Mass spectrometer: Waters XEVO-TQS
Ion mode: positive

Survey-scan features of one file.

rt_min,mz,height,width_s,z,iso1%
0.07,144.690,9.4e6,11,-,-
0.07,144.753,6.7e6,21,-,-
0.07,159.554,6.1e6,13,-,-
0.09,113.696,7.1e7,11,-,-
0.09,113.506,6.2e7,10,-,-
0.09,113.379,3.3e7,10,-,-
0.09,154.747,2.5e7,11,-,-
0.09,89.280,2.3e7,14,-,-
0.09,89.596,2.3e7,11,-,-
0.09,155.189,2.0e7,11,-,-
0.09,114.328,2.0e7,11,-,-
0.09,182.388,1.9e7,11,-,-
0.09,137.732,1.8e7,24,-,-
0.09,142.349,1.7e7,10,-,-
0.09,287.704,1.4e7,9,-,-
0.09,155.253,1.4e7,12,-,-
0.09,114.834,1.3e7,11,-,-
0.09,287.641,1.2e7,8,-,-
0.09,287.767,1.2e7,7,-,-
0.09,287.514,1.2e7,8,-,-
0.09,90.608,1.2e7,11,-,-
0.09,114.771,1.2e7,10,-,-
0.09,155.316,1.2e7,9,-,-
0.09,142.602,8.9e6,8,-,-
0.09,138.301,8.4e6,21,-,-
0.09,141.084,8.2e6,16,-,-
0.09,155.632,8.0e6,10,-,-
0.09,155.379,7.9e6,10,-,-
0.09,98.009,7.7e6,14,-,-
0.09,159.933,7.6e6,13,-,-
0.09,97.819,7.6e6,17,-,-
0.09,155.443,7.0e6,10,-,-
0.09,111.798,6.9e6,8,-,-
0.09,142.539,6.8e6,12,-,-
0.09,155.759,6.6e6,11,-,-
0.09,145.006,6.5e6,10,-,-
0.09,183.400,6.4e6,10,-,-
0.09,114.455,6.2e6,17,-,-
0.09,156.075,6.1e6,12,-,-
0.09,160.186,5.8e6,12,-,-
0.09,205.159,4.8e6,7,-,-
0.09,287.198,4.7e6,8,-,-
0.09,271.828,4.1e6,13,-,-
0.09,271.575,4.1e6,9,-,-
0.09,126.599,4.0e6,11,-,-
0.11,142.096,8.2e7,9,-,-
0.11,141.464,7.8e7,8,-,-
0.11,113.632,7.2e7,10,-,-
0.11,113.569,7.0e7,10,-,-
0.11,142.159,6.8e7,9,-,-
0.11,114.202,6.3e7,9,-,-
0.11,141.400,6.0e7,9,-,-
0.11,142.223,5.2e7,8,-,-
0.11,113.443,4.9e7,10,-,-
0.11,114.265,4.4e7,8,-,-
0.11,182.831,3.5e7,10,-,-
0.11,182.578,3.4e7,10,-,-
0.11,182.515,3.4e7,10,-,-
0.11,141.337,3.3e7,8,-,-
0.11,142.286,3.2e7,9,-,-
0.11,89.660,2.9e7,8,-,-
0.11,89.407,2.4e7,10,-,-
0.11,137.858,2.3e7,12,-,-
0.11,89.723,2.3e7,11,-,-
0.11,137.921,2.2e7,17,-,-
0.11,183.274,2.1e7,9,-,-
0.11,138.048,2.1e7,19,-,-
0.11,137.985,1.9e7,14,-,-
0.11,89.090,1.9e7,11,-,-
0.11,88.964,1.8e7,11,-,-
0.11,138.174,1.7e7,19,-,-
0.11,140.072,1.6e7,16,-,-
0.11,137.479,1.6e7,16,-,-
0.11,140.135,1.4e7,13,-,-
0.11,114.897,1.4e7,10,-,-
0.11,287.451,1.3e7,8,-,-
0.11,89.849,1.3e7,9,-,-
0.11,287.388,1.3e7,8,-,-
0.11,138.238,1.3e7,19,-,-
0.11,115.150,1.3e7,12,-,-
0.11,287.578,1.2e7,10,-,-
0.11,88.900,1.2e7,10,-,-
0.11,90.102,1.2e7,10,-,-
0.11,287.894,1.1e7,9,-,-
0.11,115.087,1.1e7,16,-,-
0.11,113.316,1.1e7,7,-,-
0.11,90.166,1.1e7,11,-,-
0.11,288.020,1.1e7,9,-,-
0.11,142.412,9.9e6,7,-,-
0.11,287.325,9.3e6,8,-,-
0.11,287.261,9.0e6,8,-,-
0.11,142.918,8.8e6,11,-,-
0.11,114.391,8.8e6,9,-,-
0.11,143.108,8.1e6,13,-,-
0.11,182.325,8.0e6,10,-,-
0.11,140.578,7.9e6,9,-,-
0.11,140.958,7.6e6,9,-,-
0.11,97.566,7.5e6,20,-,-
0.11,140.768,7.5e6,11,-,-
0.11,155.822,7.5e6,9,-,-
0.11,144.816,7.1e6,9,-,-
0.11,160.060,7.0e6,12,-,-
0.11,180.870,5.2e6,14,-,-
0.11,132.039,5.1e6,19,-,-
0.11,183.590,4.1e6,4,-,-
0.13,183.021,4.5e7,9,-,-
0.13,182.894,4.3e7,9,-,-
0.13,183.084,4.2e7,9,-,-
0.13,182.704,4.1e7,10,-,-
0.13,182.641,4.1e7,10,-,-
0.13,182.957,4.0e7,10,-,-
0.13,182.768,3.9e7,10,-,-
0.13,183.147,3.7e7,9,-,-
0.13,154.873,3.2e7,10,-,-
0.13,183.211,3.1e7,8,-,-
0.13,182.451,3.1e7,9,-,-
0.13,154.557,3.0e7,9,-,-
0.13,154.810,2.8e7,9,-,-
0.13,154.494,2.8e7,9,-,-
0.13,154.936,2.7e7,10,-,-
0.13,154.683,2.7e7,10,-,-
0.13,155.000,2.7e7,10,-,-
0.13,154.620,2.6e7,12,-,-
0.13,89.027,2.3e7,9,-,-
0.13,155.063,2.3e7,16,-,-
0.13,89.217,2.3e7,11,-,-
0.13,154.430,2.2e7,9,-,-
0.13,89.154,2.2e7,15,-,-
0.13,155.126,2.1e7,10,-,-
0.13,137.668,1.9e7,20,-,-
0.13,137.795,1.9e7,19,-,-
0.13,138.111,1.9e7,15,-,-
0.13,137.605,1.8e7,23,-,-
0.13,139.946,1.8e7,12,-,-
0.13,89.786,1.6e7,9,-,-
0.13,287.957,1.3e7,8,-,-
0.13,183.337,1.3e7,8,-,-
0.13,142.855,1.2e7,8,-,-
0.13,137.415,1.1e7,20,-,-
0.13,142.982,1.0e7,8,-,-
0.13,155.885,7.9e6,9,-,-
0.13,140.894,7.6e6,13,-,-
0.13,155.569,7.6e6,10,-,-
0.13,140.831,7.2e6,13,-,-
0.13,140.515,6.9e6,16,-,-
0.13,159.997,6.1e6,13,-,-
0.13,183.843,5.3e6,7,-,-
0.13,111.545,5.0e6,10,-,-
0.13,304.719,3.8e6,5,-,-
0.13,112.747,3.7e6,8,-,-
0.13,97.187,3.4e6,11,-,-
0.13,235.078,3.0e6,12,-,-
0.14,89.533,3.1e7,10,-,-
0.14,89.470,2.4e7,11,-,-
0.14,89.343,2.2e7,13,-,-
0.14,156.012,7.5e6,8,-,-
0.14,159.617,6.0e6,11,-,-
0.14,204.590,4.9e6,13,-,-
0.14,180.744,4.7e6,12,-,-
0.14,204.400,4.1e6,8,-,-
0.14,288.273,4.0e6,7,-,-
0.14,138.997,3.7e6,8,-,-
0.14,276.761,3.1e6,9,-,-
0.16,160.123,5.6e6,14,-,-
0.16,127.105,4.8e6,12,-,-
0.16,126.852,4.4e6,21,-,-
0.16,56.199,3.7e6,10,-,-
0.16,180.997,3.3e6,16,-,-
0.18,181.123,4.6e6,11,-,-
0.18,186.373,4.1e6,16,-,-
0.18,279.039,3.7e6,20,-,-
0.20,181.882,3.4e6,12,-,-
0.20,279.228,3.0e6,17,-,-
0.20,99.021,2.8e6,15,-,-
0.22,96.997,4.0e6,19,-,-
0.22,234.951,3.7e6,20,-,-
0.22,55.946,3.6e6,23,-,-
0.22,199.593,2.5e6,9,-,-
0.22,101.804,2.5e6,8,-,-
0.25,69.735,4.1e6,10,-,-
0.25,70.114,3.2e6,4,-,-
0.25,115.656,2.7e6,11,-,-
0.25,130.015,2.7e6,13,-,-
0.27,172.204,6.1e6,13,-,-
0.27,129.699,4.0e6,10,-,-
0.27,115.593,3.3e6,8,-,-
0.27,129.952,2.7e6,11,-,-
0.27,234.572,2.7e6,9,-,-
0.27,138.427,2.4e6,9,-,-
0.29,111.672,3.9e6,9,-,-
0.29,194.027,3.3e6,11,-,-
0.29,251.903,3.2e6,16,-,-
0.29,278.533,2.9e6,5,-,-
0.31,115.340,5.4e6,15,-,-
0.33,237.292,4.6e6,10,-,-
0.33,81.563,4.5e6,5,-,-
0.33,81.184,4.1e6,14,-,-
0.33,200.036,3.0e6,11,-,-
0.34,251.587,4.1e6,8,-,-
0.34,209.207,3.7e6,13,-,-
0.34,56.136,3.1e6,8,-,-
0.34,304.656,2.7e6,10,-,-
0.36,81.500,4.7e6,8,-,-
0.36,81.626,3.0e6,7,-,-
0.36,102.184,2.4e6,9,-,-
0.36,97.187,2.3e6,7,-,-
0.36,99.147,2.2e6,9,-,-
0.38,199.909,3.7e6,19,-,-
0.38,81.120,2.9e6,7,-,-
0.40,208.512,5.1e6,22,-,-
0.40,56.199,3.5e6,5,-,-
0.40,184.412,3.4e6,9,-,-
0.40,252.030,3.4e6,9,-,-
0.40,115.909,3.0e6,13,-,-
0.40,55.693,2.9e6,12,-,-
0.42,184.729,5.3e6,16,-,-
0.42,286.819,2.4e6,7,-,-
0.44,278.912,3.6e6,20,-,-
0.44,200.099,3.0e6,5,-,-
0.44,204.653,2.7e6,10,-,-
0.45,184.665,3.9e6,7,-,-
0.45,199.973,3.7e6,13,-,-
0.49,130.521,9.3e6,10,-,-
0.49,143.994,7.9e6,3,-,-
0.49,81.753,7.1e6,4,-,-
0.49,81.437,6.8e6,5,-,-
0.49,69.925,5.3e6,7,-,-
0.49,69.798,4.7e6,8,-,-
0.49,57.084,4.0e6,8,-,-
0.49,230.840,3.5e6,9,-,-
0.49,167.018,3.4e6,4,-,-
0.51,125.650,2.5e7,7,-,-
0.51,125.714,2.2e7,4,-,-
0.51,126.093,2.2e7,4,-,-
0.51,125.903,2.2e7,8,-,-
0.51,125.777,2.1e7,4,-,-
0.51,125.967,2.1e7,8,-,-
0.51,126.030,2.0e7,8,-,-
0.51,125.840,1.9e7,4,-,-
0.51,125.587,1.9e7,4,-,-
0.51,125.524,1.8e7,3,-,-
0.51,126.156,1.8e7,4,-,-
0.51,131.153,1.8e7,7,-,-
0.51,131.090,1.6e7,7,-,-
0.51,130.964,1.6e7,7,-,-
0.51,130.900,1.6e7,7,-,-
0.51,131.280,1.5e7,4,-,-
0.51,126.220,1.4e7,3,-,-
0.51,131.217,1.4e7,7,-,-
0.51,130.774,1.3e7,13,-,-
0.51,125.461,1.3e7,4,-,-
0.51,125.397,9.4e6,5,-,-
0.51,126.283,9.0e6,3,-,-
0.51,84.852,8.3e6,3,-,-
0.51,97.503,8.0e6,4,-,-
0.51,84.789,7.7e6,7,-,-
0.51,84.726,7.3e6,5,-,-
0.51,84.536,7.2e6,3,-,-
0.51,98.199,6.9e6,29,-,-
0.51,85.042,6.5e6,20,-,-
0.51,69.988,6.5e6,4,-,-
0.51,84.663,6.2e6,12,-,-
0.51,70.178,6.1e6,4,-,-
0.51,85.105,6.0e6,4,-,-
0.51,131.786,6.0e6,4,-,-
0.51,84.979,5.7e6,10,-,-
0.51,85.169,5.6e6,4,-,-
0.51,126.346,5.5e6,7,-,-
0.51,70.051,5.2e6,7,-,-
0.51,81.247,5.1e6,7,-,-
0.51,84.410,4.9e6,5,-,-
0.51,55.883,4.3e6,20,-,-
0.51,60.879,4.2e6,9,-,-
0.51,143.235,3.6e6,5,-,-
0.51,88.900,3.0e6,7,-,-
0.51,145.259,3.0e6,11,-,-
0.51,149.686,2.8e6,8,-,-
0.54,90.735,1.3e7,3,-,-
0.54,90.861,1.2e7,4,-,-
0.54,90.798,1.2e7,4,-,-
0.54,90.988,1.1e7,5,-,-
0.54,90.925,8.9e6,5,-,-
0.54,91.114,8.5e6,3,-,-
0.56,282.644,8.2e7,3,-,-
0.56,282.581,7.6e7,3,-,-
0.56,282.517,7.1e7,4,-,-
0.56,282.454,6.2e7,3,-,-
0.56,263.036,1.0e7,5,-,-
0.56,262.656,9.6e6,5,-,-
0.56,262.846,8.3e6,7,-,-
0.56,263.162,6.9e6,7,-,-
0.58,239.442,7.9e7,3,-,-
0.58,283.023,7.7e7,3,-,-
0.58,238.430,7.1e7,3,-,-
0.58,239.506,6.2e7,3,-,-
0.58,260.442,5.8e7,4,-,-
0.58,239.569,3.9e7,3,-,-
0.58,239.759,3.6e7,3,-,-
0.58,239.948,3.3e7,3,-,-
0.58,239.822,3.2e7,3,-,-
0.58,239.632,3.2e7,3,-,-
0.58,239.695,3.2e7,3,-,-
0.58,239.885,3.2e7,3,-,-
0.58,240.138,3.1e7,3,-,-
0.58,240.075,3.0e7,3,-,-
0.58,240.265,3.0e7,3,-,-
0.58,240.012,2.9e7,3,-,-
0.58,240.201,2.6e7,3,-,-
0.58,240.328,2.2e7,3,-,-
0.58,240.771,2.1e7,3,-,-
0.58,240.707,2.0e7,3,-,-
0.58,261.897,1.9e7,3,-,-
0.58,240.581,1.9e7,3,-,-
0.58,277.014,1.8e7,3,-,-
0.58,240.960,1.8e7,3,-,-
0.58,240.897,1.7e7,3,-,-
0.58,240.518,1.6e7,3,-,-
0.58,261.771,1.6e7,3,-,-
0.58,240.454,1.6e7,3,-,-
0.58,262.213,1.5e7,3,-,-
0.58,276.698,1.5e7,3,-,-
0.58,262.972,1.1e7,7,-,-
0.58,262.783,8.6e6,5,-,-
0.58,262.593,8.1e6,8,-,-
0.58,262.719,7.8e6,5,-,-
0.58,262.530,7.8e6,7,-,-
0.60,202.692,8.0e7,3,-,-
0.60,203.198,7.8e7,3,-,-
0.60,203.262,7.4e7,3,-,-
0.60,202.629,7.0e7,3,-,-
0.60,202.566,5.8e7,3,-,-
0.60,202.503,5.4e7,3,-,-
0.60,203.325,4.5e7,3,-,-
0.60,202.439,4.1e7,3,-,-
0.60,129.952,7.6e6,9,-,-
0.62,118.123,3.0e7,4,-,-
0.62,117.870,2.8e7,4,-,-
0.62,117.934,2.7e7,3,-,-
0.62,118.060,2.6e7,4,-,-
0.62,118.187,2.6e7,4,-,-
0.62,117.997,2.5e7,4,-,-
0.62,117.744,2.3e7,4,-,-
0.62,118.250,2.2e7,4,-,-
0.62,117.807,2.1e7,11,-,-
0.62,118.313,2.0e7,3,-,-
0.62,117.681,1.9e7,4,-,-
0.62,117.554,1.2e7,4,-,-
0.62,117.617,1.1e7,22,-,-
0.62,118.376,1.1e7,7,-,-
0.62,117.491,9.5e6,3,-,-
0.65,99.147,1.2e7,8,-,-
0.65,98.705,1.2e7,8,-,-
0.65,99.084,1.1e7,16,-,-
0.65,98.641,1.0e7,7,-,-
0.65,251.840,4.7e6,11,-,-
0.65,279.102,3.6e6,7,-,-
0.67,122.108,5.0e7,3,-,-
0.67,121.982,4.9e7,3,-,-
0.67,216.924,4.9e7,3,-,-
0.67,217.051,4.8e7,3,-,-
0.67,121.729,4.4e7,3,-,-
0.67,216.798,4.3e7,3,-,-
0.67,261.138,3.2e7,3,-,-
0.67,261.012,3.2e7,3,-,-
0.67,261.075,3.1e7,4,-,-
0.67,260.758,3.0e7,4,-,-
0.67,260.948,3.0e7,3,-,-
0.67,260.885,2.8e7,3,-,-
0.67,261.328,2.6e7,2,-,-
0.67,261.265,2.5e7,3,-,-
0.67,260.695,2.4e7,3,-,-
0.67,130.141,1.8e7,4,-,-
0.67,136.024,1.8e7,4,-,-
0.67,130.015,1.8e7,3,-,-
0.67,135.708,1.7e7,3,-,-
0.67,129.952,1.7e7,5,-,-
0.67,129.888,1.6e7,9,-,-
0.67,136.214,1.6e7,3,-,-
0.67,135.961,1.6e7,3,-,-
0.67,130.205,1.5e7,4,-,-
0.67,129.762,1.5e7,7,-,-
0.67,135.897,1.5e7,3,-,-
0.67,136.087,1.5e7,3,-,-
0.67,143.930,1.5e7,3,-,-
0.67,130.078,1.4e7,10,-,-
0.67,136.150,1.4e7,4,-,-
0.67,135.771,1.4e7,3,-,-
0.67,135.834,1.4e7,4,-,-
0.67,144.816,1.4e7,7,-,-
0.67,143.741,1.3e7,3,-,-
0.67,98.578,1.3e7,7,-,-
0.67,144.184,1.3e7,3,-,-
0.67,98.831,1.3e7,7,-,-
0.67,143.994,1.2e7,4,-,-
0.67,99.021,1.2e7,7,-,-
0.67,98.768,1.2e7,8,-,-
0.67,129.699,1.2e7,5,-,-
0.67,98.894,1.1e7,7,-,-
0.67,135.644,1.0e7,5,-,-
0.67,99.211,1.0e7,5,-,-
